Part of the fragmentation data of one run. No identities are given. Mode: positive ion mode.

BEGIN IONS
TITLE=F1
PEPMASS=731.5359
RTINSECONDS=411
89.0595 52
133.0849 67
255.2316 999
256.2351 158
713.5070 61
731.5359 160
END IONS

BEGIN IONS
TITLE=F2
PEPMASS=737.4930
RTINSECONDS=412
735.4880 999
737.4919 111
END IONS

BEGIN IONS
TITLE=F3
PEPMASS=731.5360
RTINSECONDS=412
89.0599 58
133.0850 60
255.2313 999
256.2350 173
713.5059 66
731.5361 194
END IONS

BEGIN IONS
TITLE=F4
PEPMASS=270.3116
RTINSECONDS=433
85.1011 249
155.0763 73
209.1344 62
228.2359 64
234.2206 94
270.3117 999
END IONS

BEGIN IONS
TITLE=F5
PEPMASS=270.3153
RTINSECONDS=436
88.0748 212
98.9807 239
228.2344 999
END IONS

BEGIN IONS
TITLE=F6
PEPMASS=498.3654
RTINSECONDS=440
81.0684 40
87.0410 41
89.0597 56
133.0853 142
188.1040 80
239.2343 50
283.2615 999
284.2661 49
374.2618 40
479.4165 47
END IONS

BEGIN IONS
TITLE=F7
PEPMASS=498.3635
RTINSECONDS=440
89.0573 89
133.0863 60
177.1122 65
188.1038 34
283.2626 999
284.2669 142
492.3268 67
495.5684 38
END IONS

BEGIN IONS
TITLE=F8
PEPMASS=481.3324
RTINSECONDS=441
89.0595 154
97.1035 60
133.0843 146
177.1094 64
221.1385 65
283.2620 999
284.2697 227
285.2690 86
421.2431 57
478.3017 57
END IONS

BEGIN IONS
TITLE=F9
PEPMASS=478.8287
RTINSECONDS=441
89.0606 226
117.0946 51
133.0853 116
146.0973 40
177.1102 63
239.2355 44
283.2636 999
284.2671 122
285.2703 41
470.8056 38
END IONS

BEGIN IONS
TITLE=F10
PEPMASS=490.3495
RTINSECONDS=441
89.0588 97
133.0814 94
199.1765 66
210.1147 75
258.9176 62
283.2636 999
284.2657 302
285.2652 62
488.3026 174
488.7981 75
END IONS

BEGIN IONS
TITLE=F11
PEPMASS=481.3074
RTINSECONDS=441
89.0583 82
102.0654 25
133.0859 162
177.1104 70
239.2376 86
283.2632 762
284.2650 120
470.8179 47
478.8097 30
481.3078 999
END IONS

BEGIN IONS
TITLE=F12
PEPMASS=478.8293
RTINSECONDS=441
89.0584 81
95.0858 34
109.0979 47
123.1178 50
133.0862 84
177.1106 32
239.2375 45
283.2635 999
284.2648 197
END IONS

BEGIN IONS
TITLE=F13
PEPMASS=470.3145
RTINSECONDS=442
89.0592 80
95.0821 72
109.0940 61
146.9916 64
239.2344 102
283.2618 999
284.2660 227
290.2900 51
467.2899 70
470.3185 75
END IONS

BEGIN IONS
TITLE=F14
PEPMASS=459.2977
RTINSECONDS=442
89.0594 224
133.0848 270
283.2621 999
284.2664 182
285.2803 60
323.2354 56
456.2872 52
456.7901 60
457.3552 115
459.2910 888
END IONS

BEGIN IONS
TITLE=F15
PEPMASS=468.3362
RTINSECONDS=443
89.0588 291
95.0823 93
177.1110 102
227.0262 88
283.2644 999
284.2645 303
466.2936 121
466.3621 175
466.5424 177
466.7869 149
END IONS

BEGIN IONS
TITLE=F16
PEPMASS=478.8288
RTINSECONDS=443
85.1021 146
89.0595 106
109.0992 89
133.0875 82
144.0741 58
177.1101 108
239.2371 82
283.2635 999
284.2663 164
477.3267 69
END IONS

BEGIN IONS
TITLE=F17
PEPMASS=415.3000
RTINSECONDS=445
85.1021 152
89.0571 257
133.0816 133
235.2605 127
283.2627 999
284.2605 108
372.1729 111
396.2817 254
397.2950 184
415.2976 247
END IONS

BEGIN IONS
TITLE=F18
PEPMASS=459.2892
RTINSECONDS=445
90.0583 101
95.0840 151
146.0966 95
283.2276 82
283.2614 999
284.2616 138
328.1501 93
405.9562 82
456.7937 82
457.3395 196
END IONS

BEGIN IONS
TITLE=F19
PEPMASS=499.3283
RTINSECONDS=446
89.0602 70
227.1974 95
233.2198 65
239.2374 72
261.2756 144
283.2596 265
393.2154 79
445.4941 98
497.3566 81
499.3236 999
END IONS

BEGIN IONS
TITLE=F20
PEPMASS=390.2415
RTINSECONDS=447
85.1024 147
109.0628 168
136.0387 999
154.0496 226
189.0412 200
263.1398 189
283.2655 179
352.2314 195
371.2362 284
374.2668 352
END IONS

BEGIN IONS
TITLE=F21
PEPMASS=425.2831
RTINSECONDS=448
133.0887 41
138.9039 43
152.0565 46
161.0943 58
163.1108 58
283.2604 72
284.2651 78
403.7405 46
409.3223 71
425.2852 999
END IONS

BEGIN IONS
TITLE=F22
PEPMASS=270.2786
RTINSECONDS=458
268.2589 27
270.2805 999
END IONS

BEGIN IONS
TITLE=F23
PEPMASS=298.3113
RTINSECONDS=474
87.0456 69
111.1169 124
135.1154 93
160.9073 73
237.1469 93
255.0440 69
256.2599 850
270.2682 69
283.1575 69
298.3075 999
END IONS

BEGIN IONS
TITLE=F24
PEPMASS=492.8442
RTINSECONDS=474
89.0594 304
97.0996 66
133.0832 114
171.1377 92
177.1130 203
227.2025 65
297.2792 74
311.2935 999
312.2976 184
362.2139 71
END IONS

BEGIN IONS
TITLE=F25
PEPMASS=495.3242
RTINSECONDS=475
89.0596 87
133.0850 114
177.1141 113
265.1683 35
311.2159 23
311.2944 695
312.2972 175
313.2983 34
493.3510 21
495.3239 999
END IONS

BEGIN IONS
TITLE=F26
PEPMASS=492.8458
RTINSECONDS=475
89.0575 71
97.0984 77
133.0857 127
177.1112 63
254.1398 61
267.2694 79
311.2947 999
312.2978 213
351.1928 49
484.3321 126
END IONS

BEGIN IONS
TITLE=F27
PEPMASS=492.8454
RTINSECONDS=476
87.0444 49
89.0581 93
95.0836 55
133.0850 79
177.1134 52
267.2688 75
311.2947 999
312.2958 215
313.3009 61
484.3215 44
END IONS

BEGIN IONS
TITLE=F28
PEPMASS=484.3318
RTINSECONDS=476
89.0610 55
157.1817 60
188.1028 95
285.2268 61
311.2931 999
312.2970 76
313.2733 68
375.2090 60
481.2966 49
484.3327 60
END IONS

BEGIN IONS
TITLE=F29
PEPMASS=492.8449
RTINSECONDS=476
133.0857 202
177.1121 119
227.2066 49
267.2677 88
268.2672 56
298.1831 64
311.2955 999
312.2950 353
373.3123 48
409.3056 51
END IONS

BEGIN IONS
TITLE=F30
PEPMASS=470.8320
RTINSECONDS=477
89.0575 137
124.0789 67
133.0846 132
169.0357 71
175.0173 60
177.1175 81
267.2720 130
311.2381 62
311.2943 999
312.2968 130
END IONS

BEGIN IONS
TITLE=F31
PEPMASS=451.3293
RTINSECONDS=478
97.1089 107
111.1178 97
131.0765 94
149.1349 130
177.1000 107
267.1662 104
311.2577 120
311.2932 999
312.2932 169
431.7448 110
END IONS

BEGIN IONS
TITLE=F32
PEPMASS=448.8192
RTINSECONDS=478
89.0592 172
133.0822 146
183.1765 122
185.1218 126
227.2001 103
239.1529 96
260.1249 93
311.2962 999
321.9934 99
421.2127 119
END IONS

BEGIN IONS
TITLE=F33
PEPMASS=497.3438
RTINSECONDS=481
311.2929 31
351.6974 31
390.3238 28
439.3537 34
471.8763 26
494.5644 194
495.3197 74
495.5692 111
495.8264 69
497.3459 999
END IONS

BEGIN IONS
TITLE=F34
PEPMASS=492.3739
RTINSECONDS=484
85.0972 47
89.0639 47
131.0703 47
133.0898 58
291.1503 58
311.2264 98
311.2946 999
312.2974 117
421.1951 53
457.3565 68
END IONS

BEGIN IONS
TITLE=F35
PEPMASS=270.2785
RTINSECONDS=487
89.0556 62
135.0055 57
135.1148 40
184.8850 36
242.9124 55
254.1309 53
270.2763 999
END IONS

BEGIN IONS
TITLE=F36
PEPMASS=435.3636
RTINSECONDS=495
98.9839 999
100.9156 110
116.9947 261
198.0107 116
198.9972 110
223.1565 135
311.2444 110
311.2955 570
394.9902 116
433.0942 126
END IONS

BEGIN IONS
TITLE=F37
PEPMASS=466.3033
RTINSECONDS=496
87.0416 288
94.0752 256
126.0206 232
136.1199 264
163.1219 248
297.0841 232
370.2120 312
408.2595 359
427.2970 224
466.3030 999
END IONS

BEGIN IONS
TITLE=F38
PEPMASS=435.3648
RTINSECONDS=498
98.9828 999
116.9959 133
175.1491 61
214.9902 67
225.1503 70
267.1711 133
311.2917 86
372.3045 63
433.3019 126
435.3695 122
END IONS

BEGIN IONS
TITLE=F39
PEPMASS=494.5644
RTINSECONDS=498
98.9841 87
99.9847 62
115.0726 51
116.9933 54
149.1338 68
242.2703 54
412.4062 76
432.3631 54
433.3463 89
494.5647 999
END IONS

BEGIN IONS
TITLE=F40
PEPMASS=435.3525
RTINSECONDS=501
98.9839 999
116.9941 67
118.0597 82
164.9849 72
184.1340 85
216.9855 102
228.9986 77
267.1759 100
420.0283 72
433.3003 215
END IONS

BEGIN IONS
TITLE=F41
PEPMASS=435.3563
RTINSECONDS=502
98.9838 999
113.1325 70
194.9899 98
197.0175 129
225.0393 70
233.0241 61
267.0327 59
269.0875 73
272.1751 59
433.2993 150
END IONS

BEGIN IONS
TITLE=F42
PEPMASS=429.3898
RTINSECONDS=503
109.1004 999
110.1103 109
127.1093 127
135.0815 71
285.2860 67
393.3741 82
394.3770 89
411.3894 140
427.3016 280
427.3835 64
END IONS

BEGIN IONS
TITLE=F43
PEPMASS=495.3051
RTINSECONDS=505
98.9813 156
121.1011 171
158.9612 146
283.2607 236
284.8239 176
392.8867 216
403.9949 151
435.3629 151
438.3665 156
495.3028 999
END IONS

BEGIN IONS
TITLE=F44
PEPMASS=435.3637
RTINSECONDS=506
95.0847 50
98.9838 999
100.0958 43
107.0901 59
131.0533 48
164.0824 47
180.9791 80
213.0043 88
377.2255 50
433.2949 129
END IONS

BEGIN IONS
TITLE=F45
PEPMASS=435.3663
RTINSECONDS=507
91.9830 39
98.9834 999
117.0014 53
163.9743 50
208.1079 47
210.9971 65
227.1955 63
231.0049 82
267.0918 83
433.2973 254
END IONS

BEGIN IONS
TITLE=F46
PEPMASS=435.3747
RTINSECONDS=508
98.9837 999
113.1246 49
116.9956 71
135.0995 45
179.0020 40
179.9936 73
210.9932 45
212.7954 45
228.9990 68
267.1720 120
END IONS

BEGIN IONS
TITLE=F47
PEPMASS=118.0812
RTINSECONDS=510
85.9477 109
91.0603 118
118.0846 999
END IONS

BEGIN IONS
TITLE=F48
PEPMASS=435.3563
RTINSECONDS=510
98.9835 999
104.1107 52
116.9925 113
197.0084 106
210.9903 76
213.0053 81
228.9958 132
257.2531 56
267.1676 97
291.2961 55
END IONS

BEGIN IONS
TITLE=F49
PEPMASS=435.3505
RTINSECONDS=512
98.9834 999
100.9886 63
179.0001 194
180.9800 89
213.0051 141
214.9818 67
228.9980 59
267.0511 63
267.1737 87
347.0488 67
END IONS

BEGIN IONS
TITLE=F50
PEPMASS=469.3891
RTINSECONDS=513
239.1322 69
239.2060 83
246.8291 91
258.8924 72
466.2962 109
466.4812 123
466.5319 634
467.4106 75
467.5374 557
469.3848 999
END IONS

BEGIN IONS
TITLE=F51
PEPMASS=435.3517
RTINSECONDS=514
85.1035 50
98.9830 999
116.9958 136
158.0982 46
179.0079 59
194.9905 59
197.0030 55
230.9692 49
247.0086 63
433.2969 181
END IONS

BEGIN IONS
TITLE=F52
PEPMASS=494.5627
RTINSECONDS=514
98.9827 149
126.0610 52
176.1489 49
227.1905 70
255.2336 50
285.1898 49
290.8215 50
375.2560 56
492.5205 76
494.5646 999
END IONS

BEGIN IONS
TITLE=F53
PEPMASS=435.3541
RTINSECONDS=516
98.9830 999
116.9911 129
121.0585 81
177.1679 98
197.0121 93
202.1629 83
213.0055 102
267.1681 95
349.2133 81
433.3094 265
END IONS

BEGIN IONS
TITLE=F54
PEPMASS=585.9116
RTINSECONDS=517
117.0922 176
143.1082 118
154.0841 130
227.1995 999
228.2038 124
510.2415 111
558.0231 207
582.3906 176
582.9086 275
585.9155 152
END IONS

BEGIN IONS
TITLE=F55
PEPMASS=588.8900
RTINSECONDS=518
76.8880 119
199.1614 119
211.0825 90
227.2000 999
255.2254 92
310.3078 138
334.2346 106
420.9535 99
586.4539 108
588.8906 639
END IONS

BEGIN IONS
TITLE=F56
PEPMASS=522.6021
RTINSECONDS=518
147.0439 41
162.9028 40
190.9044 106
212.0779 34
224.1782 44
255.8599 45
268.8169 40
313.2964 27
463.4172 29
522.6012 999
END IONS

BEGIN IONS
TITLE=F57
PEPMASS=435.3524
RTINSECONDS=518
98.9831 999
116.9969 70
169.2050 43
197.0123 75
198.9930 45
213.0064 77
215.9851 65
247.0088 43
283.2762 54
433.3000 215
END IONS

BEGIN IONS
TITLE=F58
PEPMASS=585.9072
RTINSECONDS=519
101.0938 136
111.1096 90
200.0791 93
227.1981 999
228.2025 235
582.3579 128
582.8688 139
583.4266 98
583.5469 93
585.9079 246
END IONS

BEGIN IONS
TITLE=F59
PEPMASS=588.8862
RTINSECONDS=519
199.1690 239
227.1982 999
228.2046 168
331.7411 168
348.2663 246
371.2388 203
441.3017 175
585.8985 467
586.9167 321
588.8854 842
END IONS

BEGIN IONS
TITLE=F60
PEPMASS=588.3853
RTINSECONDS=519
87.0468 103
103.0643 84
227.1987 690
228.2013 163
310.3143 101
345.2264 84
488.3025 81
585.4321 191
586.4053 197
588.3855 999
END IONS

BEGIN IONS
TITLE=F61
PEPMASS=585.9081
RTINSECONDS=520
89.0598 208
103.0370 183
107.0841 188
227.2005 999
228.2002 482
283.2781 274
284.2662 198
298.3026 193
357.1995 188
582.8932 375
END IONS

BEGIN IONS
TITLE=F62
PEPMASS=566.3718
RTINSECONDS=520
227.1981 600
228.2059 312
255.2343 119
282.2751 141
283.2776 147
310.3094 269
327.3410 114
398.1980 106
564.3966 217
566.3751 999
END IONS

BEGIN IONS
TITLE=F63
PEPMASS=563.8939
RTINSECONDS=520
227.1979 999
282.2807 314
283.2731 192
310.3057 321
311.3054 172
465.3063 122
515.3278 280
560.3924 149
561.3221 496
562.3212 182
END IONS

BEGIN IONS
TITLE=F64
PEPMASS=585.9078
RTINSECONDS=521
99.0792 91
171.1373 159
227.1995 999
268.3030 94
323.2140 128
385.1801 117
405.1728 97
526.6954 117
582.3621 196
585.9081 239
END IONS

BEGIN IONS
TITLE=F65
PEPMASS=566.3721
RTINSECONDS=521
227.1997 258
228.2065 80
271.2232 60
282.2773 167
299.3037 84
310.3078 278
311.3115 80
563.8986 205
564.3912 122
566.3757 999
END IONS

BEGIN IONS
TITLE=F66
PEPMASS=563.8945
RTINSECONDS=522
175.1302 260
197.1232 292
227.1992 844
228.2039 298
282.2791 558
299.3007 359
310.3023 281
327.3320 265
561.3237 999
563.8967 292
END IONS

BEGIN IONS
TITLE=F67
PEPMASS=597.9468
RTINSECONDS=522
116.1219 719
117.0935 899
173.1577 799
207.1103 719
233.1762 759
243.1879 879
310.3074 839
312.3092 719
594.6001 859
595.3997 999
END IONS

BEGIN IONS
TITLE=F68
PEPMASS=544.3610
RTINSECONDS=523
90.9773 57
177.1113 63
184.1856 82
199.1674 98
206.1427 62
227.2004 292
301.7151 68
541.8688 58
542.3918 81
544.3570 999
END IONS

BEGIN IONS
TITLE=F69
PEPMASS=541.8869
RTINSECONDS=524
179.0695 199
227.2025 999
230.1527 183
270.9706 152
283.2783 324
291.2166 194
299.2879 157
372.2804 167
533.3854 188
541.8903 157
END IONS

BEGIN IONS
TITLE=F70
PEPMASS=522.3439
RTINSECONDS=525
188.9049 270
190.8997 679
192.9069 222
203.1805 264
227.2128 284
264.1904 264
284.8103 222
516.7289 291
519.3270 270
522.3438 999
END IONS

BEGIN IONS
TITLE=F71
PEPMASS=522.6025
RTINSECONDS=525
98.9850 28
190.9013 98
227.1948 28
282.0451 26
283.2841 29
408.4079 28
422.2695 24
485.4502 21
520.5349 30
522.5980 999
END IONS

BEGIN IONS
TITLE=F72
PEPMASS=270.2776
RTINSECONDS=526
85.1001 812
243.2070 780
267.2504 999
END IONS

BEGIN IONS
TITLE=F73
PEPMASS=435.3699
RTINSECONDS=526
98.9838 999
116.9963 86
196.9723 90
197.0148 65
198.9888 70
213.0049 45
249.0798 37
267.1741 127
281.1010 43
433.2980 337
END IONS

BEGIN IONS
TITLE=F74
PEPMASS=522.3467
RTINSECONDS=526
162.9110 153
171.1331 181
183.1778 158
190.8992 655
208.9121 209
227.2022 628
228.2089 191
436.8553 163
520.3844 265
522.3439 999
END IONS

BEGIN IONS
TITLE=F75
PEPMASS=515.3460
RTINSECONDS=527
133.0846 101
181.9535 71
191.8987 75
308.8280 71
371.2373 126
504.8640 101
512.5044 97
512.5448 88
513.4131 214
515.3506 999
END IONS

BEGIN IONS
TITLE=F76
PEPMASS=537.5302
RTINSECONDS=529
233.1708 152
260.0580 125
281.2957 447
282.1311 125
282.2792 999
283.2626 132
299.3045 315
331.2574 159
379.2917 146
491.3019 146
END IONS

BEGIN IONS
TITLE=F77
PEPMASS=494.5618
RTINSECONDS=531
98.9840 83
111.1169 46
116.9922 38
187.1232 35
267.1743 37
337.1806 48
354.4148 46
388.2573 51
477.2635 45
494.5656 999
END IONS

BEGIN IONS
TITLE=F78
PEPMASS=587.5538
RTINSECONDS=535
99.0742 86
121.1063 106
133.0943 98
199.1659 138
282.2743 86
318.3248 86
559.0186 149
584.5665 109
585.4747 273
587.5461 999
END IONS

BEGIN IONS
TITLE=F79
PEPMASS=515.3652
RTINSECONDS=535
132.1436 649
180.0593 724
190.8967 724
204.1821 674
271.0512 974
389.0442 999
468.7112 774
482.2874 849
512.4315 849
513.3511 699
END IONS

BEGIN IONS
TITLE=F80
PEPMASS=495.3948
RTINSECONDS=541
85.0717 161
98.9839 999
109.0995 139
116.9964 291
157.0958 157
187.0396 184
226.1250 152
270.3242 143
332.2130 130
435.3795 134
END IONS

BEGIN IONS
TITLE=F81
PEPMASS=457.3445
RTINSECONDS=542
163.0151 69
171.0119 79
191.0855 121
208.9103 107
213.1270 83
339.1978 79
411.2765 86
412.2779 124
455.3324 220
457.3448 999
END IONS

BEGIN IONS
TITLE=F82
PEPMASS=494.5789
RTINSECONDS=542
98.9838 999
149.1351 101
155.0131 126
197.1257 115
267.1732 404
435.2234 115
435.3467 180
453.3231 278
457.3370 216
492.5396 144
END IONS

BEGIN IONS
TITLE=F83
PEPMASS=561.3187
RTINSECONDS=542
124.0875 75
281.2948 151
282.2775 990
299.3036 169
309.3252 98
310.3098 999
311.3135 69
327.3406 174
559.3756 108
561.3242 161
END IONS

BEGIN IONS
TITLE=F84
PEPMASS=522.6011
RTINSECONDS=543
158.1268 37
185.0595 43
190.9009 86
191.9002 70
208.9089 29
292.1169 27
479.3369 28
519.5693 42
520.5734 31
522.5969 999
END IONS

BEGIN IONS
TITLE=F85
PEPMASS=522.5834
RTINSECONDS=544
93.0699 210
190.9008 999
227.1996 263
268.3094 257
271.3300 263
285.1833 215
358.2281 189
403.2715 226
434.8479 200
519.3461 242
END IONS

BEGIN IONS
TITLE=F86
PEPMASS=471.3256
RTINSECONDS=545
99.1154 110
175.0921 93
180.0742 116
270.3125 77
419.2390 81
426.3842 81
446.9171 110
469.3195 116
469.4280 81
471.3256 999
END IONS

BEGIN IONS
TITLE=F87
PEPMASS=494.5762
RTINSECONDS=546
98.9839 999
171.1332 103
227.1230 120
233.1120 89
237.0516 93
241.2137 103
267.1648 151
283.1768 113
435.3528 261
492.4507 120
END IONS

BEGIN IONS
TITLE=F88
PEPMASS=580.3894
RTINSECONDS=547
87.0426 282
117.0886 358
186.1221 296
199.1778 188
232.2260 197
233.1733 381
255.2292 224
282.2802 197
310.3111 408
580.3848 999
END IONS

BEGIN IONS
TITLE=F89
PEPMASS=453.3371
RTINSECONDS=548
89.0591 99
90.9800 84
98.9828 179
187.0317 139
242.2848 68
285.8107 118
290.8137 71
438.3167 77
451.1954 124
453.3310 999
END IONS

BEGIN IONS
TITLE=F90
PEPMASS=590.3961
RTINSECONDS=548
175.1333 78
366.2883 68
389.2538 119
516.3561 65
575.4912 60
587.4236 146
587.5517 999
588.4058 78
588.5527 539
590.3964 119
END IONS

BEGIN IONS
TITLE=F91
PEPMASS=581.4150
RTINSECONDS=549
87.0459 799
117.0879 877
225.0522 422
242.2824 455
282.2760 455
389.2504 511
578.5221 433
579.2452 433
579.5456 999
579.9086 644
END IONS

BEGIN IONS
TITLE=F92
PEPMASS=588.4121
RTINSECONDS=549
175.1268 529
195.2038 558
247.1766 456
254.9564 426
260.9220 543
261.1275 485
265.1687 500
585.9091 543
586.0615 999
588.4178 543
END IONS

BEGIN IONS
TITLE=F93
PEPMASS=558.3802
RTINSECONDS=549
88.0490 395
124.0877 656
161.0891 343
203.1283 489
372.1099 447
555.5679 458
556.3699 832
556.4095 375
556.5328 999
558.3850 573
END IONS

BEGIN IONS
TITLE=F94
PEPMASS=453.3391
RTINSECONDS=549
98.9821 445
131.0439 173
187.0350 999
187.1483 167
189.0451 202
267.1639 196
283.1768 162
411.9174 179
442.0363 179
451.0315 179
END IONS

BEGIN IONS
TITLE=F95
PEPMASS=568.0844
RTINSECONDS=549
281.2961 205
282.2806 957
283.2820 221
299.3041 175
309.3246 130
310.3113 999
311.3134 253
327.3343 157
565.5692 770
566.5720 346
END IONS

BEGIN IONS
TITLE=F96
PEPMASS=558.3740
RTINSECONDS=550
98.9805 193
117.0928 302
124.0820 219
188.9039 177
190.9024 193
204.1259 291
208.9189 354
373.0844 250
556.4372 182
558.3698 999
END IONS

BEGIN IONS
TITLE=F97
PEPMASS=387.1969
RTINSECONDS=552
136.1143 64
150.1312 68
161.0148 50
163.1458 56
169.1253 64
283.1519 97
341.1936 238
385.2598 143
385.2945 79
387.2009 999
END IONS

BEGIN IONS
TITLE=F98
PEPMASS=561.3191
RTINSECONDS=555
117.0858 77
124.0866 276
281.2970 248
282.2785 999
299.3093 154
309.3342 188
310.3115 441
559.3810 575
559.5209 389
561.3216 901
END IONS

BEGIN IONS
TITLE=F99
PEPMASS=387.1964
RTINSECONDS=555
137.0550 69
241.0675 81
329.0964 66
338.3414 66
341.1889 260
369.2698 84
385.2457 211
385.2825 84
385.3476 147
387.1965 999
END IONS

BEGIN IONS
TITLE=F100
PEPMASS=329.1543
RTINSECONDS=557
145.0659 58
179.1030 53
283.1444 60
284.8015 58
287.1230 53
291.0854 58
310.3088 111
327.2050 91
327.3757 55
329.1570 999
END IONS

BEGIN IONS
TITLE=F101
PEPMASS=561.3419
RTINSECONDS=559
124.0852 375
281.2965 147
282.2783 999
299.3032 129
309.3254 345
310.3072 669
327.3400 175
470.9081 96
559.3839 829
559.5035 122
END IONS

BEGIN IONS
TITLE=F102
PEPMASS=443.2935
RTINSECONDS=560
87.0268 382
87.0452 715
107.0861 345
135.0766 469
136.9090 271
233.1750 308
241.8677 345
283.1763 296
441.2780 604
441.3239 999
END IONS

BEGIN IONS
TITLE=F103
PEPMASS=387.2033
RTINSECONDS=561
89.0607 52
97.0667 55
111.0240 45
118.1177 57
219.0484 75
341.1917 231
385.2562 95
385.3269 69
385.3767 69
387.1987 999
END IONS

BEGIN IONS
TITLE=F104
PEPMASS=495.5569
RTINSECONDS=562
95.0848 119
98.9848 999
117.0882 150
122.9495 133
231.7874 150
377.1882 150
422.4183 141
435.3495 340
478.8296 225
493.2209 164
END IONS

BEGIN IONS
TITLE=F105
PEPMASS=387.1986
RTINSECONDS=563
125.0969 66
231.0372 64
311.3143 68
341.1921 107
342.7906 81
385.1624 72
385.2531 367
385.2979 112
385.3440 87
387.1968 999
END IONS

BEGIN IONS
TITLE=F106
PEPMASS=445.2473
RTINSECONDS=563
107.9642 69
110.9859 84
187.1464 108
226.1845 108
319.2650 63
341.1985 84
399.2403 240
443.2592 90
443.3334 774
445.2447 999
END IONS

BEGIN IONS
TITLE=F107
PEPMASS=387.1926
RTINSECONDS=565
177.0257 92
218.9609 86
225.0456 57
241.1746 75
295.1844 63
341.2189 98
384.8812 52
385.2643 359
385.3379 55
387.1957 999
END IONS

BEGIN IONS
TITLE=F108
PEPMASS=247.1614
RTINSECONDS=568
102.0896 64
124.0859 999
125.0902 64
148.0866 123
165.1133 52
173.0169 71
189.0961 64
229.8914 47
230.1359 44
247.1648 305
END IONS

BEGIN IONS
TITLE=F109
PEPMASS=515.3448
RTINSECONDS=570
167.8702 700
188.1004 674
263.1695 674
311.8189 674
402.2267 725
423.7464 674
429.2979 750
469.3159 999
476.9508 874
513.3391 874
END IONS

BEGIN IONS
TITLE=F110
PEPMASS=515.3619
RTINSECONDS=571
175.9484 113
190.9027 187
261.9758 72
283.2507 72
312.1851 118
319.3118 77
477.8180 72
513.1818 90
513.2891 110
515.3563 999
END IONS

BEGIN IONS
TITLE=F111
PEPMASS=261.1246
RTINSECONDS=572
90.9778 966
101.0681 633
183.0963 899
185.1349 999
216.1466 633
225.0863 733
245.1522 733
END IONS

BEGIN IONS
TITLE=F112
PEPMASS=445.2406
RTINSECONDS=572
149.0220 109
225.0450 85
261.0668 97
366.1448 85
399.2320 309
400.2446 85
442.4170 85
443.2920 463
443.3353 645
445.2382 999
END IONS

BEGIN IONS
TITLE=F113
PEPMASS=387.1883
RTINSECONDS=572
79.0681 137
90.9634 78
200.1234 72
213.1503 88
263.1163 81
297.9339 91
304.3026 65
341.1870 254
385.1891 189
385.2558 999
END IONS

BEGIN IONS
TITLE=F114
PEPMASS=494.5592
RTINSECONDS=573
98.9835 999
139.0099 200
187.0333 276
233.2228 188
267.1650 182
435.3568 270
437.2372 200
454.3281 212
492.3128 182
492.5270 235
END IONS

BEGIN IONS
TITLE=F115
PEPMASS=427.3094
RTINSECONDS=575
134.0193 508
182.1158 561
202.0534 298
243.2923 333
283.1298 561
424.5030 508
425.2806 999
425.3171 438
END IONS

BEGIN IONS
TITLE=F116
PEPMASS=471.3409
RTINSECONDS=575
129.0545 616
133.9749 553
139.1401 468
171.1352 808
258.8897 637
303.0353 531
307.1122 574
315.1190 999
424.3435 595
445.9354 531
END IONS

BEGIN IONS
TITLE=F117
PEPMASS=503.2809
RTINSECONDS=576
152.0864 93
169.0798 80
184.0149 73
315.8330 88
331.2128 70
456.6707 93
457.2655 135
487.4933 75
501.3289 148
503.2861 999
END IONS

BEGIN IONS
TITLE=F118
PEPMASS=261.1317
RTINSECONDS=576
87.0429 49
153.8842 63
190.0865 95
231.0323 75
261.1290 999
END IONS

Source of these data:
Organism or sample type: Homo sapiens
Acquired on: maXis impact HD
Study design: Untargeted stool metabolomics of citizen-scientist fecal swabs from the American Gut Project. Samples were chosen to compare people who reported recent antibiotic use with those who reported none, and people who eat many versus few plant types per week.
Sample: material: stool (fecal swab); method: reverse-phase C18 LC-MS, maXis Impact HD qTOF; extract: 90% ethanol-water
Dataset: American Gut Phase 1 - Metabolomics
